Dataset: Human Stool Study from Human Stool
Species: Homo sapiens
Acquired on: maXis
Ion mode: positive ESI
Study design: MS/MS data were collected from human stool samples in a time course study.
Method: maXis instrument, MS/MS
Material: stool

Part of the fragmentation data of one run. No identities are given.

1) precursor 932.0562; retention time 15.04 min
{"MZ": [156.196,157.085,157.104,186.106,234.157,291.182,331.193,343.189,371.210,412.269,447.255,448.267,505.263,506.291,554.408,563.336,629.043,679.397,711.419,737.450,739.546,795.612,853.492,853.541,911.495,930.215,930.549,932.052],
 "int": [7,11,8,11,7,11,10,8,10,8,7,7,7,9,9,12,8,11,8,7,7,9,7,8,9,9,10,100]}

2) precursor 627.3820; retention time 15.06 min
{"MZ": [117.078,157.102,313.170,342.193,342.690,351.191,380.215,389.211,409.229,409.732,438.248,438.739,445.242,447.251,467.266,488.287,496.281,503.271,505.292,525.308,554.321,554.806,563.327,564.325,619.340,621.361,621.375,622.391],
 "int": [55,32,25,28,25,42,26,59,30,30,45,37,28,100,42,28,30,28,63,33,24,27,54,33,24,60,56,25]}

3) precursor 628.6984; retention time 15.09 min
{"MZ": [117.079,313.170,331.179,351.194,371.197,380.207,389.211,390.219,409.231,409.735,438.246,438.751,447.249,448.258,467.260,467.772,496.282,505.285,507.301,525.285,563.314,621.355,622.350,628.698],
 "int": [1,2,2,2,2,1,3,1,3,1,4,1,4,2,2,2,2,4,1,2,3,3,1,100]}

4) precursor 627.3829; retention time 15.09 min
{"MZ": [157.093,175.114,186.104,233.150,313.163,329.157,331.179,342.181,351.194,380.207,389.211,409.229,409.741,429.247,438.246,438.744,447.249,448.261,467.262,467.755,496.284,505.287,506.289,525.297,554.313,563.331,621.359,622.359],
 "int": [26,30,38,25,34,29,31,28,37,100,64,29,50,30,45,33,82,35,51,48,30,40,28,43,27,58,44,27]}

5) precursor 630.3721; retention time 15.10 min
{"MZ": [380.203,389.214,447.252,563.324,628.699,628.789,630.375],
 "int": [2,3,2,2,100,2,5]}

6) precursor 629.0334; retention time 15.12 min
{"MZ": [175.114,186.103,244.132,313.159,331.179,342.186,371.208,389.212,409.221,410.229,437.236,438.245,438.748,447.247,448.253,467.265,467.764,468.248,487.284,497.294,505.286,525.299,554.298,563.318,621.357,622.341,623.371,629.034],
 "int": [1,2,1,2,2,2,2,3,2,1,1,2,1,6,1,1,1,1,1,1,1,2,2,2,3,1,1,100]}

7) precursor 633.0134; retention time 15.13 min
{"MZ": [131.995,173.052,232.093,247.018,248.030,249.038,261.099,358.655,367.108,405.133,423.134,446.232,447.247,505.262,563.326,564.352,585.385,597.260,628.773,629.033,629.366,629.702,629.944,630.037,630.372,630.433,631.041,631.297],
 "int": [6,5,6,8,5,10,5,7,7,6,6,6,6,6,11,8,6,6,7,12,55,100,5,63,26,6,18,6]}

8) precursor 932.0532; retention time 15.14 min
{"MZ": [99.071,157.089,159.123,175.119,186.107,215.135,216.119,235.142,244.143,273.161,274.167,280.724,326.098,378.798,420.242,561.300,564.329,568.732,578.820,621.357,737.455,793.436,795.465,820.090,853.481,923.570,929.741,932.056],
 "int": [4,4,5,6,6,4,3,7,4,4,3,3,4,4,3,3,5,3,4,8,3,3,5,4,5,3,3,100]}

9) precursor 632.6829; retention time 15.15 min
{"MZ": [173.050,174.051,175.051,188.990,247.024,505.277,605.904,624.033,626.968,627.489,627.843,628.639,628.694,628.794,629.035,629.205,629.264,629.369,629.534,629.703,629.795,629.865,629.957,630.035,630.224,630.376,630.712,630.903],
 "int": [2,2,2,3,3,4,3,2,2,2,2,3,10,2,51,5,3,100,4,65,3,3,2,38,2,16,3,3]}

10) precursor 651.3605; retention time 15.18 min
{"MZ": [203.071,204.073,251.039,309.079,387.701,427.202,455.225,582.782,614.551,627.528,628.266,628.693,628.778,628.819,629.029,629.371,629.435,629.703,630.043,630.340,630.754,637.978,647.360,648.043,648.391,648.696,649.319,649.362],
 "int": [7,6,6,6,8,7,8,6,7,6,7,100,7,11,100,67,8,18,15,7,7,6,7,8,8,11,6,7]}

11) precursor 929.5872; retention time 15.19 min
{"MZ": [97.079,101.090,115.063,117.079,157.087,157.106,175.116,177.108,206.118,206.165,233.150,244.135,255.131,302.192,313.170,325.405,331.176,331.218,389.211,390.204,477.288,479.162,505.293,563.326,564.332,737.414,795.461,911.575],
 "int": [31,31,44,47,68,56,44,35,36,39,63,30,56,34,34,36,32,35,36,30,31,31,50,100,31,41,42,32]}

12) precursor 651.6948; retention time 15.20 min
{"MZ": [175.051,221.001,233.018,261.109,263.140,302.679,380.216,398.186,418.195,505.288,607.281,611.564,624.083,628.705,628.758,628.945,629.040,629.289,629.370,629.710,630.040,630.356,640.381,641.463,648.343,648.723,649.051,649.706],
 "int": [7,8,6,7,8,6,6,6,6,6,7,6,7,61,12,12,100,8,37,18,8,6,8,7,7,11,7,10]}

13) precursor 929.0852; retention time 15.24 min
{"MZ": [115.068,117.078,157.108,175.123,186.109,216.150,233.152,251.168,264.160,293.861,313.173,331.198,389.202,430.252,447.256,503.258,653.044,679.396,737.458,738.430,740.749,793.458,795.489,796.487,842.488,853.505,854.477,908.157],
 "int": [66,47,97,50,54,52,50,49,58,39,55,53,40,39,55,53,46,100,53,67,47,43,58,53,41,39,40,58]}

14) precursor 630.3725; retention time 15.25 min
{"MZ": [380.210,628.619,628.702,628.864],
 "int": [2,2,100,2]}

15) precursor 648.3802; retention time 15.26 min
{"MZ": [157.107,166.117,215.126,251.041,293.150,336.897,341.213,368.171,380.275,447.235,450.165,487.269,505.283,574.860,624.289,628.295,628.702,628.782,628.901,629.035,629.370,629.448,629.644,629.716,641.404,645.458,646.440,648.383],
 "int": [10,11,12,10,11,12,12,10,13,15,11,10,10,10,16,10,70,12,14,32,28,10,14,11,14,20,12,100]}

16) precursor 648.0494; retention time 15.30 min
{"MZ": [117.081,161.013,174.057,215.127,231.101,373.195,380.207,380.707,389.220,409.229,429.234,447.252,467.762,496.118,503.266,611.870,611.934,621.356,628.712,629.039,629.382,629.529,641.343,645.225,645.430,645.466,648.055],
 "int": [6,6,6,6,7,6,6,9,10,9,8,8,7,7,9,6,6,8,13,20,10,6,6,6,9,6,100]}

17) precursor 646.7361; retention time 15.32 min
{"MZ": [175.116,197.108,228.792,255.131,302.185,331.180,380.197,380.728,389.253,433.047,438.258,438.764,447.257,447.267,448.256,467.773,468.265,484.210,496.273,505.288,554.836,563.318,574.345,612.377,621.355,628.701,629.392,630.956],
 "int": [43,43,51,50,44,64,67,41,44,48,100,43,51,67,51,57,76,45,44,62,48,88,43,59,45,83,66,46]}

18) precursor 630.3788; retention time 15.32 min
{"MZ": [117.082,289.137,313.175,331.176,332.177,350.705,389.224,409.225,409.725,447.174,447.255,467.268,468.272,496.268,496.783,505.297,527.322,563.325,598.575,611.767,619.360,628.207,628.558,628.708,628.850,628.876],
 "int": [3,2,4,3,3,2,4,2,4,2,7,3,3,3,3,3,2,3,2,3,2,3,2,100,4,5]}

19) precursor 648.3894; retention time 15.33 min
{"MZ": [117.086,175.118,227.787,233.100,233.152,342.188,380.214,400.249,409.237,429.233,438.246,447.260,496.286,496.791,505.296,525.294,525.817,554.313,563.329,575.319,590.329,628.707,629.048,629.370,629.683,648.391],
 "int": [5,4,3,3,3,3,6,3,3,4,4,5,5,4,4,5,3,4,8,4,3,7,4,5,4,100]}

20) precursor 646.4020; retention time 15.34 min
{"MZ": [117.081,157.086,186.111,244.142,302.179,322.175,331.176,380.223,389.221,390.215,409.228,409.741,438.255,447.256,467.778,505.294,525.290,525.324,561.365,563.325,564.328,583.861,612.359,643.033,643.923],
 "int": [59,39,69,75,37,56,53,52,38,51,58,42,100,57,59,81,59,40,42,38,52,38,43,38,46]}

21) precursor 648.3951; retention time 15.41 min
{"MZ": [117.083,157.089,175.120,186.105,332.183,342.694,351.197,351.702,389.223,400.222,409.232,409.737,438.250,439.277,447.257,467.269,467.775,468.288,487.268,496.296,505.289,525.302,545.327,563.340,621.370,622.379,623.383,648.394],
 "int": [1,2,2,2,1,1,3,2,4,2,2,2,3,1,4,3,2,1,1,3,5,1,1,2,1,1,1,100]}

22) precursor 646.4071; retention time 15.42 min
{"MZ": [99.077,117.082,175.120,215.132,313.175,331.181,342.184,371.214,389.218,390.216,409.235,409.731,438.252,438.759,447.258,448.262,467.273,467.775,505.299,506.290,525.313,563.334,621.372,622.381],
 "int": [23,27,33,28,28,29,28,62,74,27,90,35,54,41,100,28,67,29,78,23,30,29,28,50]}

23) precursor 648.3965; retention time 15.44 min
{"MZ": [117.082,175.119,186.104,244.150,313.169,371.213,380.216,380.712,389.221,409.241,409.740,429.246,438.254,438.759,447.261,448.262,467.279,496.301,505.299,563.335,621.373,648.396],
 "int": [2,2,2,1,1,2,2,1,3,3,2,1,4,3,3,2,3,3,2,2,3,100]}

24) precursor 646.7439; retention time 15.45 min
{"MZ": [117.082,175.120,186.111,244.148,273.151,313.179,331.188,351.203,380.221,380.717,389.219,409.235,409.737,438.253,447.260,458.274,466.771,467.277,495.288,496.296,503.271,505.306,563.329,574.344,583.852,621.380,622.384],
 "int": [35,61,47,39,33,61,40,47,39,41,49,33,43,100,77,31,32,54,32,88,32,68,55,31,32,72,34]}

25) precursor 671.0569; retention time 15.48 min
{"MZ": [157.095,175.063,388.220,467.275,484.234,497.294,622.701,623.036,646.613,646.709,648.062,648.196,648.394,648.728,649.064,649.189,649.362,649.408,649.740,649.813,649.938,650.395,652.850,658.612,668.729,669.062,669.274,669.378],
 "int": [14,12,11,13,11,15,16,11,10,10,79,10,100,79,39,10,11,22,11,11,13,10,11,11,45,26,15,23]}

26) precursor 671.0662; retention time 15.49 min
{"MZ": [179.051,251.040,622.686,623.420,639.860,647.479,647.661,647.842,648.065,648.167,648.314,648.401,648.494,648.614,648.660,648.730,649.057,649.403,650.052,650.435,653.310,668.378,668.704,668.719,668.921,669.061,669.403,669.518],
 "int": [6,7,6,7,10,7,6,11,89,7,8,100,9,7,6,75,30,12,6,6,7,7,15,10,9,31,12,6]}

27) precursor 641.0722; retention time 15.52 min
{"MZ": [108.077,117.083,186.115,331.182,342.197,351.197,380.218,380.716,389.226,409.232,409.746,410.237,438.254,438.765,447.265,448.265,449.256,466.768,467.280,467.776,468.272,496.301,496.809,505.293,525.317,563.341,603.369,612.367],
 "int": [34,48,67,53,43,54,91,47,63,64,45,41,100,40,89,38,36,33,74,45,41,70,59,50,66,39,40,38]}

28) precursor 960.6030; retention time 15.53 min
{"MZ": [50.052,115.072,158.952,175.124,233.146,264.164,367.228,447.250,448.297,503.281,506.277,545.317,563.359,603.381,621.380,621.457,625.771,648.068,648.513,681.463,737.461,738.482,874.994,887.207,953.539,953.766,956.403,960.606],
 "int": [7,14,8,9,12,12,8,11,9,21,13,10,9,11,10,7,9,8,14,8,8,14,10,8,9,9,16,100]}

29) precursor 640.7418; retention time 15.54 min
{"MZ": [157.092,175.119,197.098,233.154,313.178,351.201,380.720,389.227,400.233,409.068,409.246,409.745,438.264,445.253,447.265,448.266,467.281,467.774,468.272,505.294,516.305,524.324,525.321,545.331,554.332,563.337,574.337,622.369],
 "int": [24,21,29,22,24,28,34,84,18,18,64,29,44,18,100,21,34,25,18,27,20,19,27,26,21,24,21,21]}

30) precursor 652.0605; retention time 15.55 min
{"MZ": [648.063,648.402,648.503,648.536,648.595,648.733,648.846,648.989,649.072,649.401,649.584,649.730,649.788,649.872,650.069],
 "int": [10,53,2,2,3,100,3,2,70,21,3,8,2,3,5]}

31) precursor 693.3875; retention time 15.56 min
{"MZ": [250.100,381.108,421.205,429.259,503.933,511.021,545.216,579.303,598.801,602.187,634.103,644.310,644.481,647.093,647.391,648.071,648.303,648.398,648.580,648.729,649.073,649.367,649.408,649.738,667.779,668.072,691.046,691.397],
 "int": [8,8,7,8,10,8,8,9,10,9,11,11,12,7,9,100,8,76,8,72,27,9,8,8,10,7,8,9]}

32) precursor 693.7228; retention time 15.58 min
{"MZ": [115.069,167.053,307.055,343.212,345.181,623.325,642.415,647.403,647.828,647.863,648.074,648.166,648.322,648.398,648.585,648.718,648.987,649.068,649.399,649.499,649.843,666.260,674.072,675.564,690.441,690.723,691.389,691.750],
 "int": [10,10,11,11,15,13,13,16,12,11,88,11,11,100,12,71,16,31,12,12,11,14,13,15,12,10,14,12]}

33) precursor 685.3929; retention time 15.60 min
{"MZ": [247.055,274.796,289.137,306.127,342.197,371.195,387.375,465.764,496.254,505.306,538.330,545.339,545.683,584.186,609.356,635.423,639.383,645.741,648.398,659.747,680.544,682.064,682.395,682.490,682.763,683.104,683.429,685.401],
 "int": [12,12,10,11,10,14,15,10,10,10,12,11,10,10,11,10,13,11,11,12,10,12,11,10,11,10,13,100]}

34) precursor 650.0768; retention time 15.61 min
{"MZ": [648.070,648.404],
 "int": [96,100]}

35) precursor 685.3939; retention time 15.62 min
{"MZ": [91.903,122.033,158.954,179.057,213.129,247.031,321.200,362.167,370.093,387.211,412.233,469.746,565.279,603.371,616.261,621.443,622.727,635.379,642.388,642.448,648.736,649.384,682.747,682.803,683.093,683.354,683.410,685.397],
 "int": [9,9,7,8,8,6,8,8,6,6,8,6,7,8,7,6,7,7,7,6,9,7,9,9,9,10,7,100]}

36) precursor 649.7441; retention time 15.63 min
{"MZ": [648.070,649.744],
 "int": [100,3]}

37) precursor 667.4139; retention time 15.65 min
{"MZ": [222.054,350.701,351.214,380.716,387.224,390.225,409.243,409.741,438.255,439.278,475.962,477.798,496.226,499.263,525.838,553.294,553.401,583.876,608.382,643.463,647.609,648.069,648.396,648.494,648.557,648.737,649.079,649.882],
 "int": [12,12,11,10,11,10,15,11,13,10,11,9,11,10,11,11,11,10,12,10,11,67,100,10,9,30,17,12]}

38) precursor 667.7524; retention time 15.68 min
{"MZ": [175.126,186.112,216.129,284.158,313.173,350.192,351.204,380.221,389.229,438.251,467.297,496.312,505.312,554.329,592.690,602.744,633.695,639.869,640.402,642.748,643.399,648.000,648.072,648.313,648.412,648.743,649.768,667.754],
 "int": [13,10,10,10,10,16,10,14,13,18,11,19,10,10,10,10,11,10,13,10,12,12,95,11,50,41,11,100]}

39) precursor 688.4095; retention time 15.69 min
{"MZ": [121.026,179.062,233.173,246.127,263.138,335.190,342.207,389.220,411.210,438.825,564.474,614.917,632.914,642.062,642.380,643.026,647.833,648.055,648.384,648.729,649.772,667.426,667.506,667.763,685.406,686.046,686.404,688.406],
 "int": [14,20,13,14,11,11,12,14,12,11,13,11,14,12,11,12,12,12,13,14,12,33,12,16,28,12,15,100]}

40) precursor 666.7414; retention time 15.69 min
{"MZ": [153.076,175.134,182.064,215.148,273.158,302.681,380.725,409.235,409.732,438.253,447.270,467.289,467.788,496.306,525.830,535.910,554.851,563.350,607.345,621.382,621.444,647.848,648.070,648.401,666.735],
 "int": [22,19,25,24,23,22,21,26,22,21,26,31,19,25,19,19,20,23,28,32,25,20,100,69,58]}

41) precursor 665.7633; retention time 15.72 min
{"MZ": [177.107,321.683,380.222,389.224,430.265,438.272,438.779,447.269,467.285,467.810,496.311,502.276,503.295,517.338,525.324,525.840,554.347,563.348,565.874,583.859,643.213,647.991,653.777,661.474,662.409,663.643],
 "int": [40,34,80,55,35,68,76,100,50,40,35,35,37,38,57,48,39,72,33,42,35,45,35,33,56,34]}

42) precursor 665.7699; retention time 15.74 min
{"MZ": [117.084,355.903,371.224,380.229,389.220,429.360,447.267,448.259,467.273,496.313,503.305,506.321,545.345,603.883,604.646,621.381,633.617],
 "int": [43,55,100,50,99,55,49,55,62,55,55,70,55,47,46,76,48]}

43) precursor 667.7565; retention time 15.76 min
{"MZ": [117.088,175.122,186.110,256.142,273.160,380.226,389.243,409.240,438.260,447.269,496.316,496.808,497.297,506.308,507.314,508.319,525.324,563.347,621.397,641.413,648.074,648.144,648.409,667.759],
 "int": [3,3,2,2,3,3,3,3,6,5,4,3,4,2,2,2,3,4,3,3,6,2,7,100]}

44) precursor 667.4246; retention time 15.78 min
{"MZ": [175.120,313.182,331.200,351.204,371.226,380.726,389.232,409.243,409.749,438.271,438.768,445.249,447.275,448.275,467.282,467.793,496.801,505.313,554.351,554.842,563.337,574.353,621.384,648.057,667.422],
 "int": [3,2,3,2,3,3,5,3,4,2,3,3,5,3,5,7,3,3,2,3,4,3,4,3,100]}

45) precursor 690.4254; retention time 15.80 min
{"MZ": [158.115,186.111,309.766,327.192,380.246,438.288,498.753,605.465,642.073,642.164,642.404,643.086,648.070,648.740,666.775,667.036,667.431,667.759,668.083,668.430,668.629,668.698,688.089,688.256,688.416,688.629,688.693,688.748],
 "int": [11,13,10,11,10,10,10,10,12,11,12,12,12,13,10,14,42,86,51,22,12,10,65,11,100,10,16,62]}

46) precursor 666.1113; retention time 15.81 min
{"MZ": [117.083,175.122,186.117,233.166,273.175,313.179,331.194,371.226,380.235,389.229,409.742,429.287,430.269,438.266,447.275,458.294,467.281,467.784,487.290,496.825,505.312,506.306,525.818,526.329,563.352,621.384,622.405],
 "int": [29,32,39,43,28,39,45,43,50,61,54,36,33,50,100,35,62,42,32,32,57,35,33,28,45,40,29]}

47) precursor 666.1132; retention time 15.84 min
{"MZ": [117.086,157.094,157.113,175.126,331.190,371.225,380.226,389.236,409.248,438.270,445.280,447.275,467.290,468.293,468.786,496.310,496.815,505.319,524.333,525.322,553.348,563.350,564.354,612.400,621.395,622.396],
 "int": [67,43,48,47,45,36,37,62,60,48,34,100,66,44,30,56,38,62,29,51,31,43,31,39,48,37]}

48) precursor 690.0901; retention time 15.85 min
{"MZ": [169.079,175.123,244.154,261.136,305.069,327.172,387.210,409.242,411.235,448.279,506.312,625.583,642.080,642.416,662.453,665.982,666.685,667.426,667.764,668.100,668.430,668.779,668.839,674.137,687.401,688.088,688.423,690.083],
 "int": [7,8,7,8,8,8,11,7,9,11,8,8,15,10,10,10,8,86,100,22,15,17,8,13,12,33,51,8]}

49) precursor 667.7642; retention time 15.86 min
{"MZ": [157.115,175.124,186.118,233.165,313.188,331.198,371.228,379.228,380.227,389.238,400.739,409.254,429.274,438.268,438.770,447.279,467.287,467.795,496.310,496.820,505.317,506.313,525.329,554.357,564.351,621.391,662.387,667.763],
 "int": [1,1,2,1,1,1,2,1,1,1,1,1,1,2,1,3,2,1,2,2,2,1,1,1,1,2,1,100]}

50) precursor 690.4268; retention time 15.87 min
{"MZ": [343.212,380.741,620.028,623.076,642.783,643.408,648.080,648.414,648.738,667.429,667.521,667.585,667.759,668.098,668.192,668.424,668.742,668.962,669.085,669.451,673.442,679.398,686.754,687.124,687.408,688.084,688.417,688.758],
 "int": [7,7,7,7,11,7,8,6,6,100,7,7,58,35,9,57,10,8,6,8,7,7,10,7,7,33,27,21]}

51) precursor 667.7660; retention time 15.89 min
{"MZ": [115.072,175.127,186.115,313.680,331.199,351.212,371.228,380.232,389.236,409.255,409.753,438.271,438.771,447.281,448.275,467.290,467.794,496.308,505.316,525.331,563.348,621.398,667.764],
 "int": [1,1,1,1,1,1,1,1,2,1,1,3,1,2,1,1,1,2,3,1,2,2,100]}
